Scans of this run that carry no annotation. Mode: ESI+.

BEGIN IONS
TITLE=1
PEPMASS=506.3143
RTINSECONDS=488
116.0685 3
135.1141 3
145.0506 3
151.1108 2
153.1292 2
182.0836 4
197.0706 7
207.0554 4
209.0710 2
210.0782 42
211.0815 9
212.0941 18
225.0681 7
236.0932 17
250.1108 13
251.1174 3
277.2180 5
295.2300 6
403.2398 3
421.2142 4
449.2419 14
450.2491 3
460.3078 2
469.2890 2
487.2965 7
491.2924 7
492.3014 4
506.3153 100
END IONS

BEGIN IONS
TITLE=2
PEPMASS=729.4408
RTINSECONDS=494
81.0696 1
129.0551 1
169.0455 1
184.0727 6
221.1532 1
239.1611 2
267.1930 1
270.1375 1
315.1045 19
316.1074 3
317.1133 1
333.1160 2
437.3242 21
438.3292 5
439.3350 1
503.2586 1
504.2524 1
531.2773 10
532.2845 2
559.3162 1
583.3832 11
584.3859 3
589.5242 1
590.5187 1
591.5311 1
591.5801 1
683.4055 1
729.4396 100
END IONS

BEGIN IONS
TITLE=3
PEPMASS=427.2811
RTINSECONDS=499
97.1081 11
102.0674 6
111.0427 6
146.0631 6
146.0815 33
147.1191 6
157.0878 6
160.0993 9
163.1457 10
167.1059 9
171.1235 7
184.0705 6
203.1089 6
208.1842 8
224.0984 7
231.1337 7
267.0800 8
270.1873 26
301.1387 15
301.1806 8
302.1350 7
311.2932 13
315.1224 12
325.1595 6
410.3301 6
425.2151 12
425.2505 9
427.2820 100
END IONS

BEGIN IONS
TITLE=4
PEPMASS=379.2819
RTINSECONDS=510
67.0543 5
95.0864 13
104.9956 6
111.0809 5
123.0782 5
125.0227 5
135.1152 5
159.0674 6
160.0729 8
172.0758 33
186.0909 13
201.0255 5
203.0035 6
207.0634 6
209.0722 6
228.1754 5
232.0751 12
254.1549 5
270.1857 5
282.1866 6
282.2773 8
298.1559 5
301.2767 5
304.3069 5
339.2559 6
377.2627 6
377.3082 5
379.2835 100
END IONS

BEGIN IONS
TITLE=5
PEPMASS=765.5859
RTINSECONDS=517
104.0694 3
119.0866 4
164.0069 3
184.0743 19
185.0730 4
189.1276 2
211.1304 3
239.1616 2
263.0610 2
288.1945 3
297.1195 3
305.1501 2
376.3148 4
379.2850 2
380.2997 3
381.2651 4
409.2916 100
410.2953 22
625.5156 2
627.5311 8
628.5375 3
763.4944 6
END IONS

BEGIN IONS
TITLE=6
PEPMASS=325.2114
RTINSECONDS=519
71.0864 31
95.0862 26
98.9818 23
121.0621 21
136.0737 19
144.0626 19
146.0615 19
163.0370 25
176.1023 21
177.0266 23
181.0754 20
186.2212 45
210.0797 53
230.0746 20
249.1399 22
265.0056 29
312.1950 20
325.2125 100
END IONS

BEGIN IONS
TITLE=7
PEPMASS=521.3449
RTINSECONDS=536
107.0852 1
183.0987 3
210.0806 3
226.0728 1
237.1490 6
239.1531 1
260.1650 3
279.1515 1
307.1878 6
308.1914 1
325.2008 2
335.2188 2
350.1949 1
351.2151 8
352.2188 2
353.2302 5
354.2397 1
361.2331 5
362.2436 1
379.2465 35
380.2484 8
381.2484 2
501.3769 4
502.3712 2
519.2609 10
519.3436 2
519.3901 3
521.3441 100
END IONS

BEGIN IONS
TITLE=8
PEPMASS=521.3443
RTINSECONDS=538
165.0893 4
183.1010 2
210.0796 1
237.1466 6
238.1514 2
260.1669 4
307.1893 25
308.1911 5
309.1979 1
325.2011 2
335.2168 2
351.2165 4
354.2355 2
361.2364 2
379.2454 53
380.2503 14
381.2557 2
453.3599 2
501.3758 3
502.3835 1
519.2618 12
519.3306 2
519.4006 1
521.3445 100
END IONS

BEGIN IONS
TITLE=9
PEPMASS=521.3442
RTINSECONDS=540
110.1089 3
183.0625 3
195.0990 2
210.0767 3
210.1241 2
211.0594 3
211.0871 3
237.1455 7
244.1307 3
260.1698 3
307.1875 24
308.1912 4
325.2017 4
333.2043 5
351.2148 13
352.2231 3
379.2455 35
380.2513 7
381.2537 4
407.2825 2
440.3120 2
453.3574 5
501.3776 8
502.3780 2
519.2623 44
519.3220 3
519.3773 5
521.3444 100
END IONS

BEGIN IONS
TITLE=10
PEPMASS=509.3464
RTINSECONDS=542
109.1014 2
122.0794 2
133.1059 2
155.0758 3
157.0845 2
197.0772 4
197.1141 4
232.0621 2
260.1641 12
321.2073 6
326.2045 2
335.1772 2
335.2178 4
338.3052 2
339.2144 8
339.2859 2
340.2170 3
349.2329 5
353.2251 4
354.2388 3
367.2474 13
368.2505 5
442.3786 2
472.3271 2
489.3016 2
507.3307 3
507.3921 3
509.3455 100
END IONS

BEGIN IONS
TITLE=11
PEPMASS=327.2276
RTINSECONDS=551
89.0788 18
98.9857 15
100.0750 14
116.1061 18
148.9445 13
159.0598 21
165.1631 16
184.0773 16
184.2046 38
186.2208 57
187.2268 40
220.0994 22
221.1602 14
244.1556 13
253.1370 13
284.2971 100
285.2966 51
286.2992 14
327.2308 28
END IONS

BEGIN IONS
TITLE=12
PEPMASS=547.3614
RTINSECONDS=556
97.0737 2
165.0872 2
171.1038 2
183.0993 4
209.0778 2
211.0935 4
227.1297 2
233.1146 9
260.1668 3
263.1620 10
264.1651 2
267.1261 2
288.1992 2
307.1884 21
308.1942 4
333.2073 2
339.2902 2
340.2960 2
375.2146 2
377.1918 2
377.2323 6
387.2501 5
405.2607 40
406.2667 10
545.3495 2
545.3757 3
545.4157 2
547.3612 100
END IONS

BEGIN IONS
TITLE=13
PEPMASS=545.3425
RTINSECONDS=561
97.0689 8
121.0707 8
121.1036 7
159.1172 5
162.9065 7
187.0719 9
190.1258 8
205.0819 100
212.0867 10
227.1310 9
233.1118 48
234.1200 7
259.1319 6
260.1631 8
261.1439 48
262.1480 8
288.1933 10
289.2094 6
347.1741 8
352.2644 8
359.2167 7
375.2084 9
377.2264 6
403.2415 16
433.2942 7
462.3084 7
528.4128 6
545.3498 10
END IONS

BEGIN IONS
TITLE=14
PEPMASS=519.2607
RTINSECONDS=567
83.0850 2
143.0872 1
191.0302 1
197.0806 2
207.0556 2
209.0703 1
210.0827 1
211.0744 1
225.0644 3
258.1507 2
260.1655 13
269.1497 2
291.2267 1
307.1071 3
308.1193 1
326.2469 1
339.2315 2
363.1728 2
364.2159 2
371.2472 1
381.3053 2
399.2789 2
441.2186 1
463.2920 3
474.3250 1
517.3069 2
517.3898 3
519.2591 100
END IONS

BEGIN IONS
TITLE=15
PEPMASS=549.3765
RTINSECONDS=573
97.1032 2
111.1192 1
116.0777 2
165.0885 1
210.0770 1
211.0815 2
237.1454 8
238.1496 2
260.1620 2
264.2666 3
265.2768 1
270.1749 2
282.2799 2
288.1958 1
298.3503 2
335.2198 16
336.2210 5
351.2109 2
353.2299 2
361.2435 1
379.2455 9
380.2483 4
389.2731 1
407.2776 39
408.2782 9
509.2795 1
547.3688 1
549.3770 100
END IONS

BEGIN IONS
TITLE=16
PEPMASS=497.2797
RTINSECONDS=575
86.0616 7
93.0341 6
95.0477 8
132.0671 7
137.0968 7
138.0647 6
139.0763 6
150.0997 6
169.0826 6
184.1328 7
217.1051 6
229.1349 7
242.1580 13
249.1054 8
272.1806 7
273.1841 8
283.1137 7
289.1740 10
293.1292 7
301.1428 6
312.1534 6
347.2565 6
441.2120 8
442.2162 8
452.3934 6
478.4135 12
495.5757 14
497.2817 100
END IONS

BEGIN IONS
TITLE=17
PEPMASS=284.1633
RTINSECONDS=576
84.0826 8
86.0937 8
145.1037 11
146.0568 14
147.0676 7
151.0810 12
152.0579 7
170.0585 7
174.0558 38
175.0631 73
176.0682 21
182.0515 7
183.0682 7
186.0542 100
188.0735 33
196.1005 7
199.0646 28
200.0719 15
212.0702 16
213.0781 8
215.0913 9
216.1410 7
226.0822 12
227.0931 8
230.1537 8
240.1377 10
282.2933 7
284.1644 74
END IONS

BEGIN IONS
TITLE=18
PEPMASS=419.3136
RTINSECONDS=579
109.1002 7
121.0620 6
131.0686 6
135.0987 7
146.9835 7
155.1093 6
159.1170 6
171.0786 6
173.0858 7
177.0521 6
183.0939 7
199.9622 7
219.1003 6
221.0537 11
277.2192 6
321.1412 6
359.1501 6
380.1302 6
419.3131 100
END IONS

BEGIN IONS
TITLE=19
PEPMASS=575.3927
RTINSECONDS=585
86.1069 1
90.0578 2
94.0710 1
96.0881 1
107.0838 1
139.0931 1
151.1487 1
165.0870 1
260.1673 3
262.1783 1
263.1597 13
271.1139 1
335.2206 18
336.2228 3
361.2350 2
363.2551 2
387.2491 8
405.2609 32
406.2683 7
407.2854 3
415.2854 2
423.2336 3
425.3649 1
433.2917 17
434.2934 5
435.2932 2
519.2653 4
575.3928 100
END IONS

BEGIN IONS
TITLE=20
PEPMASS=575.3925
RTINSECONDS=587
141.0943 1
165.0902 2
177.1629 1
211.1309 3
212.0899 1
249.1151 1
263.1626 6
264.1606 1
279.1543 1
335.2195 15
336.2271 3
339.1370 1
353.2338 3
354.2343 1
361.2365 2
387.2499 2
405.2621 16
406.2665 6
433.2914 19
434.2976 8
435.3053 1
519.2642 2
520.2739 1
546.3008 1
556.5970 1
573.3679 1
573.4365 1
575.3918 100
END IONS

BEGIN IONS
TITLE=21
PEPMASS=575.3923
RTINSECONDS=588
193.1184 2
211.1313 3
233.1138 2
243.2266 1
260.1639 2
263.1621 6
264.1639 3
335.2200 15
336.2241 5
353.2322 1
361.2333 3
362.2375 1
377.2389 1
387.2515 5
387.4024 1
388.2513 2
405.2625 12
406.2652 1
407.2736 2
415.2817 3
433.2935 37
434.2960 7
435.3001 3
519.2620 2
520.2718 1
541.2659 1
573.4512 1
575.3918 100
END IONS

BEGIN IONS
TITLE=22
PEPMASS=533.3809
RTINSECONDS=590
83.0864 2
195.0972 3
229.1424 2
251.0476 4
251.1259 4
260.1657 3
265.0614 3
282.2835 2
305.1343 2
307.1106 13
308.1165 2
339.2905 2
340.3037 2
343.3104 2
363.1734 12
364.1785 4
377.1898 7
378.1885 2
417.2595 3
419.2340 8
420.2396 3
434.2545 2
473.3206 2
495.2634 3
495.3035 12
520.3044 2
531.3914 3
533.3815 100
END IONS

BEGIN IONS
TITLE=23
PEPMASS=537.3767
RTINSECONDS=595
165.1002 3
209.0744 3
251.0494 5
258.1489 17
260.1679 9
264.2648 5
281.2957 3
282.2797 15
299.3044 4
307.1099 8
308.1121 3
321.2067 13
349.2378 16
350.2398 6
353.2325 9
354.2322 6
363.1729 18
364.1779 7
377.2651 25
381.2651 17
419.2371 8
441.2202 11
442.2239 3
496.2675 4
497.2795 56
498.2825 21
535.3618 4
537.3776 100
END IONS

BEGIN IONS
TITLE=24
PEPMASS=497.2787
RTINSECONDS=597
79.0538 5
86.0063 5
91.0527 7
137.0584 5
172.0747 5
186.1528 5
196.0990 5
209.0760 6
212.0825 5
215.1269 5
236.0812 5
242.1544 22
243.1633 5
260.1626 6
288.1619 5
288.1964 12
298.1790 10
326.2121 7
385.1517 9
412.2885 5
413.2383 8
423.1901 6
441.2180 21
442.2254 9
495.3173 5
495.3581 7
495.3991 6
497.2825 100
END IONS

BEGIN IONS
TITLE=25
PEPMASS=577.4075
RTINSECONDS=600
71.0857 2
163.1134 2
165.0899 2
211.0844 2
211.1303 4
221.1527 2
232.0689 2
240.1654 2
286.1825 2
314.2147 2
335.2182 3
361.2404 3
363.2510 10
364.2543 2
379.2478 3
382.2646 2
389.2660 4
390.2729 3
407.2769 24
408.2829 7
435.3073 6
435.3504 2
436.3108 2
519.2667 2
520.2665 4
575.3852 2
575.4480 2
577.4073 100
END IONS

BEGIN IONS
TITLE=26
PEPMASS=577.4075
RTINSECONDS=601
95.0850 2
153.1285 2
193.1167 2
210.0747 2
211.1335 3
237.1457 5
286.1813 1
308.1959 2
349.2439 1
353.2273 2
361.2326 2
363.2499 13
364.2514 2
379.2463 4
380.2533 2
381.2608 2
389.2670 3
407.2780 31
408.2839 5
409.2827 1
410.2902 1
435.3095 6
475.2579 1
519.2576 4
525.8870 1
575.2798 1
575.4205 2
577.4075 100
END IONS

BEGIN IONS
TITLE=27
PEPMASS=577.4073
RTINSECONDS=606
109.1002 1
165.0923 1
193.1205 1
211.1312 2
237.1448 1
239.2393 1
260.1663 1
265.1781 5
266.1811 1
335.2189 11
336.2227 3
353.2347 1
361.2392 1
363.2480 3
379.2501 2
389.2633 2
407.2755 18
408.2841 4
409.2922 1
417.2888 1
435.3087 18
436.3125 5
437.3125 2
519.2617 1
575.3602 1
575.4264 1
575.5059 2
577.4069 100
END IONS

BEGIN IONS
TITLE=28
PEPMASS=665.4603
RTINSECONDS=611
95.0863 1
135.1151 2
144.9924 1
211.1308 2
264.2702 1
283.2646 1
307.1869 5
325.1996 7
335.2189 15
336.2251 2
353.2298 16
354.2350 2
363.2518 1
381.2620 14
382.2668 2
449.2909 2
467.3073 2
477.3189 11
478.3270 3
495.2651 1
495.3313 6
496.3316 3
505.3515 13
506.3497 2
523.3615 18
524.3660 5
663.4391 2
665.4598 100
END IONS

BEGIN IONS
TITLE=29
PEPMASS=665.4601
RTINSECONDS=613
125.0977 8
132.0998 6
155.0622 5
183.0968 10
193.0820 8
255.2175 5
260.1638 19
282.2787 7
299.2009 5
307.1810 8
325.1983 10
326.2040 7
327.0779 5
353.2304 11
363.2486 16
381.2594 9
478.3253 5
495.2694 27
495.3288 12
505.3521 15
506.3686 6
523.3612 23
524.3649 11
533.3826 5
551.3286 5
552.3347 5
663.4712 11
665.4576 100
END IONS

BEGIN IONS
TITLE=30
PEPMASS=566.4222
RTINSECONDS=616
109.1050 2
260.1637 17
282.2781 9
284.1607 3
286.1800 100
287.1840 22
288.1957 21
289.1996 4
290.1193 3
304.1913 19
305.1978 5
310.3108 4
566.4225 9
END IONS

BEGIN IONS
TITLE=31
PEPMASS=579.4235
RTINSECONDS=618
98.0613 1
111.0611 1
141.1299 1
163.1640 2
177.0918 1
211.0851 1
211.1305 5
229.1921 1
239.1671 2
264.1277 2
265.1781 1
286.1800 2
300.1945 1
301.1989 1
335.2205 2
363.2523 6
364.2529 2
365.2586 1
381.2613 18
382.2677 3
391.2828 11
392.2881 3
409.2928 34
410.2967 8
437.3309 2
523.9032 2
577.4171 1
579.4238 100
END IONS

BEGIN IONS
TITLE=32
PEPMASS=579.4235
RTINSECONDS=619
96.0467 3
179.1478 2
193.1196 4
211.1318 6
221.1533 2
239.1626 4
240.1688 2
264.1250 5
284.1624 3
288.1966 2
353.2278 4
363.2529 12
381.2633 16
391.2835 16
392.2865 3
409.2935 40
410.2949 6
411.2973 3
419.3104 3
435.2051 2
437.3252 5
438.3288 4
501.3737 3
525.8987 3
577.3875 2
577.4153 3
577.5182 2
579.4243 100
END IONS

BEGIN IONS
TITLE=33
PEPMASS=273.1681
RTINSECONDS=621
114.0676 5
129.0490 4
132.0456 4
146.0597 8
151.1489 5
158.0704 4
159.0663 12
172.0758 7
173.0792 9
175.0632 13
175.8934 4
176.0729 5
188.0756 10
202.0873 4
226.0878 5
231.1248 4
232.0612 5
271.1534 4
273.1680 100
END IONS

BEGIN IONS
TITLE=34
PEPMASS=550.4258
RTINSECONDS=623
159.0668 4
172.0770 6
184.0764 4
185.0773 4
197.0820 4
211.0854 3
252.2035 3
258.1511 3
260.1620 3
266.1550 4
268.1693 100
269.1747 25
270.1862 82
271.1899 17
272.1949 3
273.2505 3
282.2751 5
283.2849 4
286.1813 7
288.1993 8
295.2731 3
296.1999 3
296.2807 3
298.3478 3
307.1112 5
363.1746 5
548.4197 4
550.4282 11
END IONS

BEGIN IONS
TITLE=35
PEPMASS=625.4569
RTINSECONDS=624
79.0567 2
83.0841 3
97.1019 3
129.0826 2
241.1689 3
260.1659 2
269.1643 53
270.1659 9
287.1726 4
288.1855 2
339.2880 8
343.2017 6
348.1960 8
349.1964 2
361.2123 14
362.2234 2
478.9979 4
523.9038 3
525.8950 10
526.9031 2
541.0099 4
543.9084 3
561.9136 2
607.4525 4
623.0320 35
623.4476 3
623.5248 3
625.4574 100
END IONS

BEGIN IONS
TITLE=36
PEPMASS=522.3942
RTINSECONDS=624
159.0678 3
183.0672 4
184.0749 7
197.0856 3
240.1379 100
241.1414 19
242.1560 3
258.1489 36
259.1531 10
260.1643 67
261.1690 6
END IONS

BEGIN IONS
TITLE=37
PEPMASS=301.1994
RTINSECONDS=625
81.0695 7
159.1182 7
161.0461 10
173.1327 8
186.0474 6
191.0626 5
212.0695 5
299.1848 9
301.1991 100
END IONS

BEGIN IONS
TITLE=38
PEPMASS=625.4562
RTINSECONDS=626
135.1194 7
163.1468 6
258.1482 7
260.1633 13
268.1731 5
269.1350 5
269.1643 28
270.1676 4
279.1580 6
286.1283 5
287.1743 11
313.2805 5
339.2903 28
340.2948 15
343.2014 15
361.2095 21
362.2133 6
387.2538 6
525.8950 5
526.8948 19
527.9027 8
541.0054 13
542.0058 4
543.9167 5
544.9012 4
623.0314 100
623.4465 6
625.4587 91
END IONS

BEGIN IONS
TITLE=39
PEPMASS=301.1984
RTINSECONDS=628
118.0718 6
183.0999 5
213.1172 6
214.0906 5
245.2066 6
255.1617 9
301.1993 100
END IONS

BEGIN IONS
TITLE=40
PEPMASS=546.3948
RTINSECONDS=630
133.0840 2
162.0554 3
196.0752 4
198.0856 2
258.1545 3
260.1652 100
261.1694 16
262.1713 3
266.1554 8
267.1553 3
268.1684 6
270.1852 6
284.1623 6
284.2111 2
286.1824 3
294.1857 13
544.3916 3
546.3999 4
END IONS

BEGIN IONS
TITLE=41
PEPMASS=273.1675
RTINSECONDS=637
85.0656 5
130.0630 6
146.0571 7
148.0810 6
151.1118 5
159.0701 14
160.0696 9
173.0773 5
174.0522 5
175.0622 23
230.1432 5
256.1336 5
271.1578 6
273.1676 100
END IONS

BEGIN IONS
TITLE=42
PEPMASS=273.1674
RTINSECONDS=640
146.0615 13
159.0673 10
172.0763 6
175.0619 22
186.0602 7
186.0927 5
212.0707 5
230.1300 6
273.1688 100
END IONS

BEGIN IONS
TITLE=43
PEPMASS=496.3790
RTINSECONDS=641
69.0674 2
83.0102 2
95.0877 4
109.0327 2
159.0679 4
174.0564 2
175.0571 2
214.1182 2
232.1332 100
233.1370 15
260.1636 90
260.2671 3
261.1691 9
262.1703 5
286.1793 2
295.1569 2
414.3228 3
441.2271 3
494.5721 3
496.3858 6
END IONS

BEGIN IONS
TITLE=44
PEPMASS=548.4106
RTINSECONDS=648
162.0536 2
260.1661 5
268.1703 2
286.1797 100
287.1826 21
546.4194 2
548.4114 3
END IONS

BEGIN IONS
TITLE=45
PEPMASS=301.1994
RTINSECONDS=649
91.0552 10
118.0631 6
120.0850 5
146.0613 5
157.0462 7
161.0630 6
175.0631 6
229.1082 5
241.1950 5
255.1552 15
301.1970 100
END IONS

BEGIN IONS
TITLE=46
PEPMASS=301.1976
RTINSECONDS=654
95.0860 5
117.0696 6
126.0649 6
132.0452 5
153.0534 6
159.0772 5
176.0726 5
216.0738 5
240.2304 5
299.2167 5
301.1979 100
END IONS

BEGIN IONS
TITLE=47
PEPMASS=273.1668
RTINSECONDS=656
101.0599 6
156.0754 7
158.0622 6
159.0677 13
172.0729 7
175.0621 12
186.0600 5
200.0688 6
202.0871 6
225.1293 7
232.0619 18
234.0603 6
273.1671 100
END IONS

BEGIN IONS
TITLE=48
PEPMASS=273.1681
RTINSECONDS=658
70.0666 6
131.0919 6
146.0612 5
150.0572 5
159.0670 17
172.0752 6
175.0659 11
188.0694 5
216.1064 4
230.0696 4
232.0614 6
258.1507 5
273.1676 100
END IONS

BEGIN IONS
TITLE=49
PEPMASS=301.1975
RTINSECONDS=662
148.0407 4
159.1135 4
181.1009 4
189.0761 6
210.1514 4
212.2424 3
257.9080 4
286.1813 6
301.2003 100
END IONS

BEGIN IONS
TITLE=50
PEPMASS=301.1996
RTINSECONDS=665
91.0554 7
137.0563 5
159.0693 11
187.2368 7
209.1166 5
217.1036 9
299.1871 4
301.1990 100
END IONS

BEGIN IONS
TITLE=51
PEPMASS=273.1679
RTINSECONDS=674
70.0627 5
118.0651 5
158.0564 4
159.0476 5
159.0684 9
186.0564 4
230.1396 4
232.0601 7
246.1498 5
273.1674 100
END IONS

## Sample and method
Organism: Pseudomonas aeruginosa
Instrument: impact
Sample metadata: porcine gastric mucin % w/v: 1; strain: PAO1; time: 72 h; medium: ASMDM artificial sputum medium; setting: static 24-well plate, 37 C
Project: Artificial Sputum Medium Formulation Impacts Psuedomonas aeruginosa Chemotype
